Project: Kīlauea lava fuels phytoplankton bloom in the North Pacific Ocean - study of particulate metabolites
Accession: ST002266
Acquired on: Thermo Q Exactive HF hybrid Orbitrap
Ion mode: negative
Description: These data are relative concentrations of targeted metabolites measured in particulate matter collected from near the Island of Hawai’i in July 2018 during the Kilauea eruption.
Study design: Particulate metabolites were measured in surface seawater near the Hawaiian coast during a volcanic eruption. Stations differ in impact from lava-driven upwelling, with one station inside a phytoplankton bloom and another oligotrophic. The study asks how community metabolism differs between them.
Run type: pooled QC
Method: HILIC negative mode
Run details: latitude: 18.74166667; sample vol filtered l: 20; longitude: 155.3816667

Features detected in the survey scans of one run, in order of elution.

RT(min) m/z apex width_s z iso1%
11.90 110.9335 6.9e4 19 - -
11.92 60.9670 1.7e5 12 - -
11.92 156.9425 8.2e4 35 - -
11.92 160.9786 7.3e4 24 - -
11.92 347.0601 6.2e4 9 - -
11.93 139.0315 2.7e5 17 - -
11.95 350.0445 1.0e5 10 - -
11.96 213.0737 2.7e5 26 - -
11.96 195.0507 7.4e4 7 - -
11.96 272.8839 6.1e4 12 - -
11.98 74.0236 1.9e5 16 - -
11.98 134.0463 7.6e4 29 - -
12.01 60.8695 3.5e5 7 - -
12.01 134.9597 1.5e5 31 - -
12.01 195.9055 1.2e5 53 - -
12.01 211.2818 4.8e4 6 - -
12.03 192.9720 8.9e4 25 - -
12.03 60.9746 8.4e4 10 - -
12.03 98.0237 8.1e4 12 - -
12.03 140.9647 7.7e4 43 - -
12.05 272.9247 8.6e4 14 - -
12.05 222.7910 6.0e4 8 - -
12.06 133.0174 9.7e4 30 - -
12.08 129.0548 7.7e4 41 - -
12.08 264.9433 5.8e4 11 - -
12.09 214.9336 6.0e4 9 - -
12.13 60.9666 1.4e5 9 - -
12.13 99.9247 8.3e4 51 - -
12.13 207.9531 8.2e4 22 - -
12.13 149.9619 7.7e4 39 - -
12.13 150.9373 7.1e4 7 - -
12.14 114.9352 3.5e5 33 - -
12.14 152.0346 1.0e5 41 - -
12.14 227.2014 8.5e4 12 - -
12.16 96.9590 5.5e4 10 - -
12.16 239.1403 5.0e4 8 - -
12.17 110.9842 2.5e5 25 - -
12.17 128.0343 2.2e5 7 - -
12.17 61.0093 1.1e5 11 - -
12.17 98.0237 9.1e4 30 - -
12.17 161.0449 8.3e4 17 - -
12.17 188.0560 8.0e4 9 - -
12.17 111.0189 6.8e4 14 - -
12.17 191.9753 5.9e4 11 - -
12.19 61.0274 2.0e5 16 - -
12.19 60.9745 9.2e4 5 - -
12.21 199.1700 8.5e4 93 - -
12.22 60.9739 1.1e5 67 - -
12.22 283.6297 7.8e4 110 - -
12.22 121.0649 4.1e4 7 - -
12.24 78.9579 3.3e5 19 - -
12.25 61.0170 3.5e5 10 - -
12.25 171.1384 9.3e4 43 - -
12.25 107.0492 8.2e4 18 - -
12.30 202.0032 2.6e5 11 - -
12.30 259.9942 1.4e5 14 - -
12.30 244.0165 1.3e5 11 - -
12.30 84.0079 7.3e4 12 - -
12.32 194.9965 3.0e5 9 - -
12.32 60.9670 2.1e5 18 - -
12.32 272.8838 7.7e4 14 - -
12.32 317.9849 7.1e4 13 - -
12.32 302.0073 5.5e4 6 - -
12.33 60.8694 3.2e5 8 - -
12.33 60.9566 2.0e5 112 - -
12.33 120.9538 6.1e4 10 - -
12.35 226.0542 1.6e5 108 - -
12.35 233.1545 7.3e4 26 - -
12.35 228.0701 6.3e4 5 - -
12.36 103.9979 7.7e4 30 - -
12.36 223.7980 7.0e4 5 - -
12.38 115.0754 3.1e5 115 - -
12.38 87.0440 2.6e5 222 - -
12.39 319.0510 6.4e4 8 - -
12.41 318.0587 1.4e5 9 - -
12.41 227.7518 1.1e5 33 - -
12.41 184.0069 8.2e4 35 - -
12.41 192.9718 6.9e4 6 - -
12.41 156.9426 6.5e4 9 - -
12.43 335.0991 1.6e5 9 - -
12.43 148.1124 7.1e4 10 - -
12.46 61.0088 9.1e4 19 - -
12.48 227.7480 1.2e5 52 - -
12.48 391.0969 1.1e5 12 - -
12.48 107.0492 7.9e4 7 - -
12.48 195.9055 7.9e4 10 - -
12.48 379.0831 6.3e4 5 - -
12.49 377.0862 1.5e5 12 - -
12.49 355.1542 8.3e4 8 - -
12.49 232.9247 7.0e4 9 - -
12.49 214.8328 7.0e4 9 - -
12.51 391.1235 3.5e5 8 - -
12.51 399.1553 2.6e5 10 - -
12.51 375.1192 2.1e5 10 - -
12.51 388.1231 1.6e5 9 - -
12.52 88.0393 1.0e5 11 - -
12.52 210.9315 8.6e4 7 - -
12.54 172.0096 1.0e5 9 - -
12.54 432.0730 7.6e4 6 - -
12.55 214.0802 2.7e5 56 - -
